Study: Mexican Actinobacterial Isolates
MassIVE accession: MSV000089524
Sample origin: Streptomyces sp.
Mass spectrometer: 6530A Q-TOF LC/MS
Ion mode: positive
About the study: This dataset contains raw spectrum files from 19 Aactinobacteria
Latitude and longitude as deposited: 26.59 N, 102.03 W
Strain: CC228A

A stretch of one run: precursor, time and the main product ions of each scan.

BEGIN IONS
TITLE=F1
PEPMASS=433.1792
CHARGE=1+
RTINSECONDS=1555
91.0544 12
105.0670 10
107.0841 15
110.0932 5
119.0854 100
135.0766 19
END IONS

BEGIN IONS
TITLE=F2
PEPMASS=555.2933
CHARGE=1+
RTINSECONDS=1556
69.0662 11
81.0313 82
89.0566 55
95.0819 60
98.9877 33
99.0444 41
111.0402 13
155.0060 100
243.0192 29
END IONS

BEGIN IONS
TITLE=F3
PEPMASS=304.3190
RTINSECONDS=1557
58.0653 42
65.0383 7
91.0541 100
212.2388 87
END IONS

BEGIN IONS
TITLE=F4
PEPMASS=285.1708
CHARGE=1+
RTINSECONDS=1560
55.0569 26
121.0133 100
121.1245 14
122.0103 37
137.1291 6
184.1987 15
203.0915 62
210.9646 16
END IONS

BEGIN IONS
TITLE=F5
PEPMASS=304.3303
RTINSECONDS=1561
58.0667 18
91.0540 100
121.0135 4
204.0935 6
212.2366 45
END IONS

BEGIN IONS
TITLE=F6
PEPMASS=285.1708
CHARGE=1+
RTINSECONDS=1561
121.0139 100
135.0236 12
135.0532 6
137.0044 47
155.0695 15
161.1324 17
203.0841 19
256.2560 10
END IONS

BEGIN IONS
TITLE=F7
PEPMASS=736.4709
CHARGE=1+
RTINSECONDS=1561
58.0643 6
91.0550 17
212.2367 20
304.3007 100
END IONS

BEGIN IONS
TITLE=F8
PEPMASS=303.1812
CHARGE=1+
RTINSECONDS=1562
58.0633 6
91.0526 11
121.0138 100
203.0904 50
212.2354 11
END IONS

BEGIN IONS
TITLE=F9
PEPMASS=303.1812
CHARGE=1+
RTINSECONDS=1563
91.0537 14
121.0123 100
203.0903 44
212.2344 9
END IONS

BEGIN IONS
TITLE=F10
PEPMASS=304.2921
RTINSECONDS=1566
58.0652 35
91.0544 98
212.2369 100
END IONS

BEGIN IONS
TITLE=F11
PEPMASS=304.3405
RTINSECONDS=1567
58.0653 34
91.0539 100
212.2374 62
END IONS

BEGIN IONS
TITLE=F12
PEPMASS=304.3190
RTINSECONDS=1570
58.0658 30
91.0542 100
212.2365 79
END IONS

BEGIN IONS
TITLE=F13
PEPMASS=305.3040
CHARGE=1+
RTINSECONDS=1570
58.0638 16
91.0527 100
92.0551 52
212.2384 42
213.2390 39
214.0533 5
305.3041 53
END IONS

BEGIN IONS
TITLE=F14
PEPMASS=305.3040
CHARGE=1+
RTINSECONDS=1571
58.0663 39
65.0386 4
91.0544 69
92.0576 30
212.2377 38
213.2457 38
305.3033 100
END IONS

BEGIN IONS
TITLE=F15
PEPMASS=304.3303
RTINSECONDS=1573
58.0653 31
91.0544 100
212.2379 61
END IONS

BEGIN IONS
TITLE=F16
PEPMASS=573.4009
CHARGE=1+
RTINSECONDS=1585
55.0520 12
71.0836 100
85.0982 28
89.0651 53
93.0663 17
109.1008 25
121.0594 66
130.0884 12
133.1025 23
140.0706 21
149.1011 28
149.1296 25
247.1981 14
313.2788 29
END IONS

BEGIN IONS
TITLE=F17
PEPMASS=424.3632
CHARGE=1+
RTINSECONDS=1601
57.0733 8
85.1000 10
89.0576 100
100.0312 26
102.0398 19
133.0833 73
145.0968 33
END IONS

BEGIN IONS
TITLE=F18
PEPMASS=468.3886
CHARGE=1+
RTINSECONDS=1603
55.0516 10
71.0878 8
83.0808 23
89.0583 100
130.0812 12
215.7538 4
230.1364 45
312.1781 11
327.2798 43
END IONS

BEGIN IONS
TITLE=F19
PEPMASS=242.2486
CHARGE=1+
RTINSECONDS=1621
71.0837 39
74.0624 67
85.0986 40
88.0740 56
102.0896 100
END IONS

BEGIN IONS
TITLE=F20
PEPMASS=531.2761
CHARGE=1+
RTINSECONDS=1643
69.0294 22
71.0461 7
83.0471 6
93.0705 4
99.0396 8
104.0590 6
111.0391 5
117.0671 5
119.0849 100
133.0612 40
134.0675 12
135.0820 11
END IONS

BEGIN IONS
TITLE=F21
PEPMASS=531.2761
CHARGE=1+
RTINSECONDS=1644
55.0527 14
83.0462 16
85.0620 7
99.0441 5
119.0852 100
135.0779 5
187.1071 7
311.2934 6
END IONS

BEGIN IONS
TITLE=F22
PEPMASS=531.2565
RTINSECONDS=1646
50.0132 11
69.0315 9
83.0468 9
111.0447 7
119.0852 100
133.0626 12
177.0895 6
END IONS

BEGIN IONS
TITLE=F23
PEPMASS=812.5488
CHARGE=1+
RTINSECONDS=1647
69.0341 15
83.0466 7
85.0273 5
111.0420 6
117.0701 8
119.0860 100
133.0636 17
135.0788 6
END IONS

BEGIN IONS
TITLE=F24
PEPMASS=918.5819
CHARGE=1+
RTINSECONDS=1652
57.0679 15
97.1038 13
147.1123 14
163.0077 11
189.1623 18
239.0390 16
337.0215 100
393.0855 74
413.0504 9
469.1187 72
525.1856 72
581.2414 79
583.4862 7
637.2930 8
END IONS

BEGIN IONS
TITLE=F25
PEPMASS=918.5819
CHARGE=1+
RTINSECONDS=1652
57.0691 10
97.0962 4
189.1679 4
239.0465 21
313.0905 5
337.0218 49
393.0852 24
413.0583 4
469.1160 20
525.1817 65
581.2414 100
585.3298 4
637.2983 7
END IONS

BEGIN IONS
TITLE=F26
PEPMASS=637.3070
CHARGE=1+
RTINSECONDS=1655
101.0965 46
118.0929 21
147.1143 78
189.1620 27
237.2592 12
243.0671 28
260.9868 44
303.0847 19
313.1104 19
337.0284 100
355.1745 10
393.0874 13
469.1248 25
581.2311 17
END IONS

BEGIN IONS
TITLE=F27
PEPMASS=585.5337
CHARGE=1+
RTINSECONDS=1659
71.0871 13
95.0791 5
102.0950 38
110.9591 18
200.1077 9
210.1857 19
283.2625 26
304.2630 100
306.1537 14
END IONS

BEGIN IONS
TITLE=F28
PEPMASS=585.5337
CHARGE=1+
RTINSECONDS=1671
62.0564 42
71.0842 68
102.0902 59
105.0691 33
123.1091 33
124.1152 37
162.0884 57
218.1210 53
236.1275 61
283.2564 30
304.2639 100
306.1624 32
340.3213 39
341.3245 35
END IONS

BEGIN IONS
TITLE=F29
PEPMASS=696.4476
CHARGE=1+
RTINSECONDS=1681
60.0438 20
84.0423 7
87.0247 7
109.1003 37
126.0518 100
138.0557 65
139.1785 8
144.0631 24
145.0757 27
168.0628 47
186.0719 16
187.0683 31
204.0798 18
270.2801 9
END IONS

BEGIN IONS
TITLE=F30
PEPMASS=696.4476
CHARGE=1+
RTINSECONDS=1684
95.0815 10
96.0458 6
97.0496 7
98.0598 12
109.0244 16
126.0542 98
138.0566 100
138.1100 8
139.1514 16
144.0631 13
145.0992 5
186.0756 13
204.0849 29
285.2836 8
END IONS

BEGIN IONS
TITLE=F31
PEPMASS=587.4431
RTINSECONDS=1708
121.0647 15
135.0769 8
145.0951 6
159.0774 8
161.0924 10
171.0737 5
190.1101 5
200.1055 25
216.0987 9
218.1160 66
236.1245 28
258.1364 5
300.1381 5
306.1700 100
END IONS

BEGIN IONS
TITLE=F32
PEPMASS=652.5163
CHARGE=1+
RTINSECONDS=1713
61.0265 14
84.0448 62
107.9608 6
121.1008 6
126.0532 100
127.0371 5
138.0540 27
144.0660 11
149.1393 11
204.0848 28
END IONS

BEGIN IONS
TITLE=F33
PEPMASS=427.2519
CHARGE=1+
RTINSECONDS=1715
81.0684 6
164.9832 43
179.0000 100
247.0681 12
END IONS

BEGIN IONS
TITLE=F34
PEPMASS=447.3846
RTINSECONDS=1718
69.0701 13
76.9784 100
81.0720 6
83.0822 35
145.0767 13
149.1309 8
161.1314 8
173.1273 14
180.9971 13
199.1378 9
235.2412 5
243.1681 9
249.0594 9
296.3286 6
END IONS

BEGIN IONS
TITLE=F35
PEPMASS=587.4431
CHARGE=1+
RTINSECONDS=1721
72.0459 6
81.0694 6
121.0653 16
135.0872 11
147.0846 10
175.0947 12
185.0860 5
191.0744 9
200.1082 38
206.1297 7
216.1017 41
218.1203 100
236.1296 5
306.1703 87
END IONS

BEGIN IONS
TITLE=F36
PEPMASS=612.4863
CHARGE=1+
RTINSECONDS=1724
57.0680 17
62.0598 15
102.0911 52
116.0864 16
123.1157 61
128.0959 14
135.1097 12
145.0455 31
273.1283 22
311.2959 65
368.3538 100
369.3635 25
396.3686 18
396.4111 14
END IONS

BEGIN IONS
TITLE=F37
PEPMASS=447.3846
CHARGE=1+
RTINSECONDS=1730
57.0662 32
71.0884 40
97.1055 29
131.0805 17
135.1147 46
143.0830 8
157.0941 34
184.1081 40
191.1343 12
235.2351 15
239.1760 16
257.2183 10
273.2600 7
411.3864 100
END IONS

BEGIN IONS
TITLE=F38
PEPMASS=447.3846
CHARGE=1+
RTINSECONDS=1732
133.0992 46
137.1303 100
140.0953 37
142.0742 28
143.0850 31
145.0994 20
149.1315 59
165.1582 22
171.1118 31
227.1874 38
234.0636 22
273.2556 21
327.2943 17
385.3543 41
END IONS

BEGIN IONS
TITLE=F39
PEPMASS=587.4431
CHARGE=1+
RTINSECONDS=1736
71.0703 4
84.0429 7
121.0616 11
162.0813 4
168.0844 7
190.1191 8
200.1049 35
218.1143 40
236.1276 10
306.1693 100
313.2522 6
END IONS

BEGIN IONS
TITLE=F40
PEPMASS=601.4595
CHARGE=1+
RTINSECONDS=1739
57.0742 29
94.0692 19
99.0436 20
106.0392 18
115.0823 33
116.0893 37
141.0648 17
160.0810 20
187.1001 32
200.1063 86
218.1151 48
236.1274 62
274.2203 25
320.1873 100
END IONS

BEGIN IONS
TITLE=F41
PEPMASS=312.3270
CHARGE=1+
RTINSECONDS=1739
57.0730 42
85.0662 15
85.0986 40
102.0903 97
116.1057 50
125.0982 23
172.1603 15
225.9857 7
266.0976 12
294.3021 9
309.0958 5
312.3309 100
END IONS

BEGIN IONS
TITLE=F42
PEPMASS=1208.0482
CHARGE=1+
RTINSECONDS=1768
70.0627 21
95.0808 19
97.0708 13
107.0805 23
115.0869 100
151.1467 16
254.2539 5
337.3237 8
341.2711 5
351.2989 36
352.2780 24
369.3077 24
369.6576 8
611.5699 5
END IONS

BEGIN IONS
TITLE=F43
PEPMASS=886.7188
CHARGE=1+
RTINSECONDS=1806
69.0636 16
75.0437 31
89.0613 100
353.2198 5
END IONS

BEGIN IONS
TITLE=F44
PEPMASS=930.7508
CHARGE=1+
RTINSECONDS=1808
57.0289 6
57.0744 10
67.0544 28
75.0435 100
99.0450 12
133.0860 9
223.1986 68
305.2560 5
567.6299 6
END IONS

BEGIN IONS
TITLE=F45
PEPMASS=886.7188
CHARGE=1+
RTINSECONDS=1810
57.0688 29
89.0574 100
103.0781 26
133.0865 41
171.1349 14
END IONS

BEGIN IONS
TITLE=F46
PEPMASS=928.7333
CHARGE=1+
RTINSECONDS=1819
73.0649 38
87.0435 19
266.1213 87
340.3543 100
766.5025 22
882.7783 8
END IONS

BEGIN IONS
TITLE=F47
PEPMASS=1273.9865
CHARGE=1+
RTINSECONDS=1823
55.0564 17
70.0646 26
71.0472 12
115.0844 100
116.0587 9
159.0721 10
333.2817 6
337.2831 13
351.2991 30
352.2816 11
369.3170 5
370.3164 4
385.3473 10
END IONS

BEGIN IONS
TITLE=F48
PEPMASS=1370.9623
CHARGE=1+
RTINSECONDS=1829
115.0841 30
327.0772 10
352.2794 24
383.1301 6
439.1957 25
495.1517 8
495.2637 100
496.2532 6
551.3262 93
607.3842 6
END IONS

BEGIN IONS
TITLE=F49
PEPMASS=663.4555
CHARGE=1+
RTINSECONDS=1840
57.0689 36
70.0652 14
327.0814 34
328.0686 11
383.1433 32
439.2023 79
439.7995 8
495.2624 100
496.5640 5
551.3340 21
END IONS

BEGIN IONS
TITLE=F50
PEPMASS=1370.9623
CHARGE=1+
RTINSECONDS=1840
115.0850 7
384.8115 4
439.2010 15
495.2660 100
551.3240 42
552.1838 6
607.3862 12
END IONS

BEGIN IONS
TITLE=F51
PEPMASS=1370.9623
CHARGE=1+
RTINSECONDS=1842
97.0726 7
115.0830 27
279.7170 5
353.2900 4
383.1335 5
439.2049 5
495.2659 100
551.3267 49
607.3996 17
608.0770 4
END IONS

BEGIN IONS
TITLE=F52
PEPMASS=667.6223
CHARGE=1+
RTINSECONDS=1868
71.0913 27
81.0718 87
83.0910 50
97.1037 33
100.0725 23
105.0747 32
121.1017 33
135.1153 51
147.1217 68
161.1270 100
218.2006 24
220.2044 12
266.9570 13
311.2679 20
END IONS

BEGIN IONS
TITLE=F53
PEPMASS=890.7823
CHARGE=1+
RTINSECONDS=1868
71.0850 39
81.0791 13
85.0638 26
95.0820 20
97.0653 34
105.0678 19
107.0843 100
133.0988 18
141.0859 17
157.1012 44
179.1391 35
211.2050 16
241.1976 33
243.2023 17
END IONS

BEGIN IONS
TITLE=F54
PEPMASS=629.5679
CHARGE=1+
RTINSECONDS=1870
72.0833 4
75.0240 26
83.0881 44
84.0418 17
97.0751 12
107.0884 19
115.0855 100
116.0800 8
117.0648 25
133.0974 40
142.1633 31
218.1053 11
601.0716 13
END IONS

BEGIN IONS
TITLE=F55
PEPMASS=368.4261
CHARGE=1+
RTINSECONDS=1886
60.0805 13
102.0927 25
116.1143 1
178.0526 6
368.4249 100
END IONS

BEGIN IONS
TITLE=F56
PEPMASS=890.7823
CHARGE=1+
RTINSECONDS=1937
57.0684 100
71.0820 11
107.0846 19
123.1082 8
135.1207 13
143.0856 23
146.1004 10
159.1198 16
163.1503 15
165.1638 7
179.1619 8
199.1436 36
341.2974 8
786.1957 11
END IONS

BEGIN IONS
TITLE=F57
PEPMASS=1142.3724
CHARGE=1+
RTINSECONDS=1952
73.0453 84
123.0773 21
147.0618 49
207.0320 100
207.8034 5
221.0916 100
266.9888 27
281.0447 60
295.1039 14
END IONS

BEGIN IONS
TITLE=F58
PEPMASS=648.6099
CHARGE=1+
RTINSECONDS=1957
67.0525 22
81.0697 100
93.0765 47
95.0866 66
107.0858 73
109.0971 46
119.0753 31
121.0982 38
123.1256 21
135.1139 61
145.1000 25
147.1179 25
149.1310 32
170.1060 24
END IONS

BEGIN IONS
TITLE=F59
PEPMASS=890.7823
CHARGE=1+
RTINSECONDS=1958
71.0802 39
95.0838 41
97.0549 18
135.1172 50
141.1259 100
159.1126 6
167.1405 13
235.1656 37
241.1967 22
277.2144 66
311.3136 35
313.2745 27
329.7239 13
341.3089 45
END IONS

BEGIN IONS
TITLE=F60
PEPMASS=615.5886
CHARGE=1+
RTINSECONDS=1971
57.0679 27
71.0683 14
95.0876 100
103.0742 22
109.1087 16
119.0833 91
123.1164 50
124.1224 28
135.1152 13
137.1371 62
149.1303 13
163.1393 25
255.0100 22
297.2893 29
END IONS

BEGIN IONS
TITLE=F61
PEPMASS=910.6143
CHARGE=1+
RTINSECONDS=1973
57.0679 53
71.0824 34
80.0478 47
81.0687 23
89.0605 100
123.1169 23
137.1279 13
202.1236 16
299.2608 80
313.2825 48
327.3458 24
507.4936 15
537.4862 43
737.4547 23
END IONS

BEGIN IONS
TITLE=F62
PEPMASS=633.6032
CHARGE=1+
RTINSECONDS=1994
79.0544 24
81.0696 14
83.0899 39
95.0891 70
95.9964 15
105.0662 67
121.0991 100
149.1300 92
161.1371 15
177.1707 15
191.1835 20
259.2406 23
614.5764 14
615.5976 21
END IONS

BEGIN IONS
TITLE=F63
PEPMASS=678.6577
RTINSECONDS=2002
70.0624 100
81.0706 17
254.2360 27
END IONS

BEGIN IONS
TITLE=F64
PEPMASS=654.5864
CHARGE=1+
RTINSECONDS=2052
70.0690 5
71.0481 26
95.0916 9
115.0846 100
116.0678 59
125.0975 8
141.0679 47
159.0764 51
180.1850 21
365.3081 25
365.3779 6
380.3354 34
436.0366 9
594.8724 20
END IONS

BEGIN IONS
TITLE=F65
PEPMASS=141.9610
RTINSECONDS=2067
56.9409 47
67.0496 5
100.0774 100
100.9366 7
END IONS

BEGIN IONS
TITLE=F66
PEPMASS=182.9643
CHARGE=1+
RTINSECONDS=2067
56.9376 34
97.9450 100
117.0670 56
131.8969 21
137.0225 48
141.0633 45
141.9358 76
END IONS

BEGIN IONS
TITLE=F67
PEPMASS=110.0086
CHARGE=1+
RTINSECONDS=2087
66.0204 6
68.9925 100
70.9918 40
82.0147 19
END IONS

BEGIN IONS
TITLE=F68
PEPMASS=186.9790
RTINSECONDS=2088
100.9549 24
101.9644 100
113.0041 4
END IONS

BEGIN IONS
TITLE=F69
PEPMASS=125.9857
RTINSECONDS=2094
67.9294 12
84.9618 100
85.0769 10
89.9303 7
END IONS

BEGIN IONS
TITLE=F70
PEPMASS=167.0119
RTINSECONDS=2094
84.9585 100
85.9686 13
105.9602 21
149.0222 39
END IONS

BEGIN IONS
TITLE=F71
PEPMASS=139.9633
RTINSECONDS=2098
54.9448 39
81.0706 13
83.9361 42
95.9713 100
98.9745 28
99.0054 5
END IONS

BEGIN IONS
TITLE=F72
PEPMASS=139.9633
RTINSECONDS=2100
54.9474 90
56.0590 45
65.0389 5
83.9310 47
93.0676 51
95.9669 66
121.9644 100
END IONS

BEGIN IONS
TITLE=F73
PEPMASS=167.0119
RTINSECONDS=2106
84.9597 100
89.9052 31
95.9504 21
108.8605 6
124.9679 26
END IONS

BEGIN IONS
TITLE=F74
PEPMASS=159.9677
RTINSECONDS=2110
55.9313 7
56.9410 43
97.9686 100
100.9347 36
113.9604 4
141.9589 7
END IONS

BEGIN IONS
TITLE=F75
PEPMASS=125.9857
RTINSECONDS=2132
73.3208 5
84.9590 100
85.0618 20
END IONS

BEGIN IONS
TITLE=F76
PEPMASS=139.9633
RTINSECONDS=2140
97.7775 5
99.0788 58
108.9562 18
109.6267 14
121.0649 100
END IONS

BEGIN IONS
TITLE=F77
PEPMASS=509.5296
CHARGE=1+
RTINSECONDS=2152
55.0545 43
93.5939 5
97.0614 100
307.8522 12
END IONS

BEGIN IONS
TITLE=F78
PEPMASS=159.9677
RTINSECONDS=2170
56.9425 46
72.9371 4
97.9687 100
100.9317 32
113.9628 5
END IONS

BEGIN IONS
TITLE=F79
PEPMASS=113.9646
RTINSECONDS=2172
72.9377 100
73.0473 34
79.0536 27
113.9637 25
END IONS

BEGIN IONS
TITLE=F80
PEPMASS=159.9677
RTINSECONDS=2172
56.9422 31
97.9674 100
100.9306 13
113.9674 6
END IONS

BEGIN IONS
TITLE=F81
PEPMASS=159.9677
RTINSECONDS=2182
56.9436 18
70.9581 25
97.9677 100
100.9274 19
108.9607 5
115.9791 7
END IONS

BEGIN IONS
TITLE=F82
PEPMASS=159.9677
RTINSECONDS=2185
56.9423 35
97.9681 100
113.9640 23
141.9558 18
END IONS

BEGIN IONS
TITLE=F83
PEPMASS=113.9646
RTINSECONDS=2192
69.0725 100
71.9348 11
72.9361 45
END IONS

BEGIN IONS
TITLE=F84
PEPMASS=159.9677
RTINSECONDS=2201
56.9420 12
97.9664 100
100.9315 9
141.9548 17
END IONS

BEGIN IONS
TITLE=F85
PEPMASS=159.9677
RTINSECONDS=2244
51.9411 9
56.9415 18
97.9685 100
100.9291 12
END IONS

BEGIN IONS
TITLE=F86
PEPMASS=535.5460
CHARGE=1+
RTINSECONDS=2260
81.0655 32
85.1006 50
97.0646 25
109.0977 100
111.0806 93
114.9499 12
123.1137 51
135.1098 47
END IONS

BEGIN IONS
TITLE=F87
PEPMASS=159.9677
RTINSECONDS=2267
56.9416 37
71.9313 12
97.9697 100
141.9601 53
END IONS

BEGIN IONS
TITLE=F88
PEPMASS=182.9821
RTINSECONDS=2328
56.9404 37
96.9380 22
97.9689 100
98.9815 15
109.0614 37
134.9261 14
END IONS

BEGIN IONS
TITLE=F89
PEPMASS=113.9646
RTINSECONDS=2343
72.9373 100
73.0446 19
END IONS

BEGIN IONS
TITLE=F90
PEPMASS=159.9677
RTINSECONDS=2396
56.9393 13
67.0550 7
79.9442 17
97.9689 100
98.0284 7
98.0816 4
109.9678 6
141.9467 24
END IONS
